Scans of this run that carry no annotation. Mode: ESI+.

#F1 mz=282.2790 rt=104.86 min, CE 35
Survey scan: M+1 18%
134.970 3
149.007 4
163.130 3
167.098 3
177.202 4
191.235 4
212.098 4
226.275 3
247.160 79
265.286 100

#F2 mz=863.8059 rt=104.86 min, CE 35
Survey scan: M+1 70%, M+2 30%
371.195 11
373.215 100
374.180 12
389.350 9
390.852 17
625.616 59
643.170 17
814.459 12
819.493 10
845.871 21

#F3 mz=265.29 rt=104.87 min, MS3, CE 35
110.967 5
135.041 4
137.020 4
149.007 9
151.063 4
162.975 5
177.113 3
247.179 100

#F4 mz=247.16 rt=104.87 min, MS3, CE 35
107.110 20
121.025 40
135.123 100
149.101 99
151.040 28
163.138 87
177.060 44
191.172 69
205.166 26
219.325 17

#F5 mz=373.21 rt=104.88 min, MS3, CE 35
112.466 36
120.938 100
189.245 36

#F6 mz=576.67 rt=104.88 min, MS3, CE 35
264.385 12
312.384 7
322.270 17
324.337 46
325.138 10
325.766 11
336.730 8
493.318 6
560.566 100
561.608 28

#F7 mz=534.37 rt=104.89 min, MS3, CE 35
434.463 24
460.204 11
461.382 42
462.337 100
463.286 11
477.526 38
478.659 17
488.499 13
489.427 16
505.230 12

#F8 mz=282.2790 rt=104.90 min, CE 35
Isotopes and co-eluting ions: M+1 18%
149.075 4
163.210 3
177.035 3
191.152 4
212.231 4
247.271 74
265.183 100

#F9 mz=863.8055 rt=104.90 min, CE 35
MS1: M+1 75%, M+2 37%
371.301 20
373.149 100
374.415 13
391.015 19
611.675 11
625.478 73
643.120 18
657.457 9
659.524 11
681.348 13

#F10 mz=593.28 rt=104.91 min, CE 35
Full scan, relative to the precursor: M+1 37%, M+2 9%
533.325 100
534.449 33
565.383 3
575.405 3

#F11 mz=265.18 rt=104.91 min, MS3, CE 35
108.846 3
122.892 3
149.080 4
151.058 5
164.875 3
177.219 5
247.212 100

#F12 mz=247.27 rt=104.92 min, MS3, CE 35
94.997 28
106.928 40
121.028 59
135.042 99
149.150 92
163.068 100
164.973 48
177.196 91
191.189 91
205.201 37

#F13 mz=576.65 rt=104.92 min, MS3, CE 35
312.425 5
322.307 8
324.451 47
325.520 8
474.300 11
520.818 5
548.412 3
558.487 7
560.630 100
561.534 17

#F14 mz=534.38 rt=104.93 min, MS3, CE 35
434.406 20
461.299 25
462.359 100
463.393 15
477.384 35
478.401 21
490.326 6
505.441 7
506.344 12
516.457 7

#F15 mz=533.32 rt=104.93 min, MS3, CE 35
433.277 12
460.341 27
461.319 100
462.378 21
476.400 28
477.418 19
488.373 7
489.366 6
504.306 9
505.350 12

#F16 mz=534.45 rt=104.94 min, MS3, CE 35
434.301 16
460.624 4
461.445 34
462.465 100
477.415 37
478.470 13
489.576 6
490.355 8
505.484 11
506.348 5

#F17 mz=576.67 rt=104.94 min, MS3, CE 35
306.282 8
312.552 6
322.336 8
323.448 4
324.382 44
325.380 9
366.600 7
560.568 100
561.640 21

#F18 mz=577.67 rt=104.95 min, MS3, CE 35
294.936 5
313.384 5
322.424 19
323.403 6
324.389 27
325.481 32
560.024 11
560.894 23
561.763 100
562.562 7

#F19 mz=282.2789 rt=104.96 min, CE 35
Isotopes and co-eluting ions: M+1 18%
149.059 4
163.135 4
177.208 4
184.042 4
191.243 4
212.221 5
247.250 66
265.269 100

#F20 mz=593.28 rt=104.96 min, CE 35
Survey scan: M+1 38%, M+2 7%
533.366 100
534.384 32
575.394 4

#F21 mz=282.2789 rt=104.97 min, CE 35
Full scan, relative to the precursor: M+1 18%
213.258 4
227.211 4
248.265 69
265.247 21
266.246 100

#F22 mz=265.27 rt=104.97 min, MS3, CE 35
97.001 3
109.060 4
137.203 3
149.148 5
163.117 7
177.262 5
191.291 4
247.327 100

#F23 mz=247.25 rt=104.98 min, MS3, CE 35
94.967 23
108.915 24
121.037 40
135.133 95
149.050 66
150.939 36
163.060 100
177.158 92
191.236 84
205.149 35

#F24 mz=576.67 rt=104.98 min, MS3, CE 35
312.288 7
324.386 45
325.521 10
462.581 6
474.364 7
520.235 6
533.401 7
544.444 6
560.651 100
561.806 16

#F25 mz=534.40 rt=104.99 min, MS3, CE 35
434.482 13
461.275 30
462.350 100
463.424 17
477.460 28
478.402 21
489.303 4
490.522 7
505.363 16
506.396 9

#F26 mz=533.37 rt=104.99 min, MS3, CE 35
433.385 16
460.344 23
461.341 100
462.436 22
476.378 23
477.397 23
488.461 4
489.358 8
504.374 9
505.448 10

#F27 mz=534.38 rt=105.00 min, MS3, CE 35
434.421 17
461.352 25
462.366 100
474.364 5
475.509 6
477.380 23
478.395 15
490.399 6
505.282 10
506.439 5

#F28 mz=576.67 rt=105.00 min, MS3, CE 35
295.371 5
312.358 10
322.231 20
323.653 9
324.428 39
325.357 10
342.294 6
413.208 6
560.674 100
561.755 37

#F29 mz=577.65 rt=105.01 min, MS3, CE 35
305.279 9
306.457 8
322.328 9
324.406 65
325.419 25
342.238 9
521.388 7
560.679 100
561.699 40
562.699 7

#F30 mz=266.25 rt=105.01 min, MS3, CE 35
95.174 3
136.138 5
178.015 5
248.294 100

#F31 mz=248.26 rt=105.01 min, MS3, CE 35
135.144 66
136.133 43
149.284 58
150.132 92
163.201 50
164.111 73
166.087 40
178.161 74
191.352 41
192.143 100

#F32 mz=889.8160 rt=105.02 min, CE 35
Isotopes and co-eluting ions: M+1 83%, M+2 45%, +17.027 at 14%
371.458 100
373.358 71
626.623 45
638.994 91

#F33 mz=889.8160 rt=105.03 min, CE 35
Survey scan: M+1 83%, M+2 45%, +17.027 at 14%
373.090 92
374.257 100
439.395 21
530.739 26
625.695 27
626.616 24
643.130 50
872.754 16

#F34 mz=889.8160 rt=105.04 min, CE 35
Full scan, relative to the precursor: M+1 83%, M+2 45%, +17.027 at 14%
343.373 50
373.118 100
374.193 62
413.878 46
449.044 17
617.532 49
626.586 26
627.243 73
643.752 27
648.286 84

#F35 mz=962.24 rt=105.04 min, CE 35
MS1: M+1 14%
627.395 82
709.506 51
889.659 100

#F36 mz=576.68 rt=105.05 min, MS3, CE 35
310.309 6
311.967 14
324.287 15
366.213 9
425.485 23
558.757 5
560.530 100
561.144 10

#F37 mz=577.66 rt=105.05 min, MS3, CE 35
174.972 14
306.281 58
324.339 26
342.312 100
471.228 24

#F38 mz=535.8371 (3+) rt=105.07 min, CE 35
227.371 26
355.367 100
371.734 70
404.442 55
454.543 36
494.608 70
505.125 37
657.286 47
1046.249 36
1383.339 43

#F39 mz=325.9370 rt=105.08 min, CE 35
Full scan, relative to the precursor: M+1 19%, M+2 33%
227.104 16
244.969 12
255.162 26
268.228 26
269.183 100
270.287 14
284.796 11
290.214 10
308.140 15
311.250 6

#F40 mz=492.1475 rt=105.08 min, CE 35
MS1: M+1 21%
337.186 7
401.189 5
410.017 6
412.139 9
432.853 5
449.918 6
450.539 13
451.163 100
462.107 8
473.846 10

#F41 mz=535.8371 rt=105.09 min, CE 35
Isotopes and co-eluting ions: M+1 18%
377.932 39
495.060 100
500.052 75
516.681 12
518.268 31

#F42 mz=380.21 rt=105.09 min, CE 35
334.248 24
339.242 100
350.103 4

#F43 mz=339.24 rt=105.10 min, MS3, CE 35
170.984 92
185.018 100
198.992 41
241.119 31
247.053 26
251.145 39
267.240 44
281.143 51
283.112 32
297.278 63

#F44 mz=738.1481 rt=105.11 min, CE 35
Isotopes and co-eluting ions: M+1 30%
395.971 39
456.093 74
482.192 37
485.657 34
512.300 69
557.817 100
644.568 38
694.386 60
720.402 51
723.360 51

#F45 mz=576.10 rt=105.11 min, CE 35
294.024 31
395.863 56
413.996 40
456.229 100
486.001 65
515.695 17
529.983 18
531.880 16
537.779 15
557.810 69

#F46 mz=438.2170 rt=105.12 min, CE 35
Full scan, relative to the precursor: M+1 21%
275.970 21
281.955 9
284.115 15
340.040 8
341.970 12
392.197 14
397.223 19
399.901 19
401.961 26
420.276 100

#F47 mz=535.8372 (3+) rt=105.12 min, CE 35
364.940 20
400.043 19
457.838 16
459.465 19
493.883 100
498.876 36
506.034 24
515.161 15
517.158 18
526.362 18

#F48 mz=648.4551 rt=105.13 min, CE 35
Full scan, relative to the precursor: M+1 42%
468.692 42
512.699 48
569.274 42
601.975 70
606.212 37
619.191 100
626.894 49
629.872 33
630.842 55
632.679 73

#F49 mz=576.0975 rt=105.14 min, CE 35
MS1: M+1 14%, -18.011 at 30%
294.044 27
396.052 23
413.977 18
456.167 100
485.986 31
534.756 23
548.205 8
552.395 16
555.170 12
557.499 24

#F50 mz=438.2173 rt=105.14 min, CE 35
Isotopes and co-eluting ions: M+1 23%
276.140 19
290.136 16
383.089 13
392.036 88
396.932 100
420.063 37
420.685 12
423.039 11
430.378 13
434.741 10

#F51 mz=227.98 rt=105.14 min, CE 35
186.914 100
207.241 3

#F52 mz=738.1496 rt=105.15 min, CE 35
456.082 82
486.270 66
558.092 58
575.971 100
585.922 53
619.462 41
625.999 56
667.555 43
701.818 42
720.064 44

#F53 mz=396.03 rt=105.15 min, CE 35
215.975 26
233.949 80
275.998 100
306.036 46
335.986 91
336.996 43
338.012 22
354.043 17
354.886 28
377.976 63

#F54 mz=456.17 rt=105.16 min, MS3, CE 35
234.082 11
258.045 4
276.011 100
277.070 27
293.473 6
294.088 98
378.078 21
396.093 13
397.052 24
438.122 55

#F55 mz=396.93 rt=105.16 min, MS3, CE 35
170.000 47
234.757 44
275.982 35
277.070 42
289.802 34
317.003 33
332.665 33
337.973 100
352.546 30
378.815 77

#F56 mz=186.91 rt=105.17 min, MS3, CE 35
96.839 15
114.863 40
124.885 39
142.903 47
145.829 100
163.800 7

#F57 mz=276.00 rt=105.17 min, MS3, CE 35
169.824 27
173.964 70
181.931 73
197.912 100
203.908 50
209.938 78
215.989 86
227.937 75
239.931 75
258.079 55

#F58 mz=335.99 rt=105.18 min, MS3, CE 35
174.079 6
216.057 5
233.992 26
243.855 6
276.015 100
276.901 19
317.775 3
326.114 7
329.907 4

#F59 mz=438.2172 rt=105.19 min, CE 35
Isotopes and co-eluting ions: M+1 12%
276.090 47
342.945 29
378.262 19
379.149 17
392.152 100
396.976 59
401.972 54
414.403 35
420.193 100
428.694 45

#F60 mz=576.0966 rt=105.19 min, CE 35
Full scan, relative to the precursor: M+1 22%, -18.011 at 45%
395.806 21
413.832 65
449.545 27
455.945 100
485.933 24
513.352 45
522.433 21
534.883 31
552.776 23
558.322 45

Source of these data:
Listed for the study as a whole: food metagenome, blank sample
Instrument: LTQ-FT (Thermo Fisher Scientific)
This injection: organism: food metagenome; food: Pork sausage Vienna
Study: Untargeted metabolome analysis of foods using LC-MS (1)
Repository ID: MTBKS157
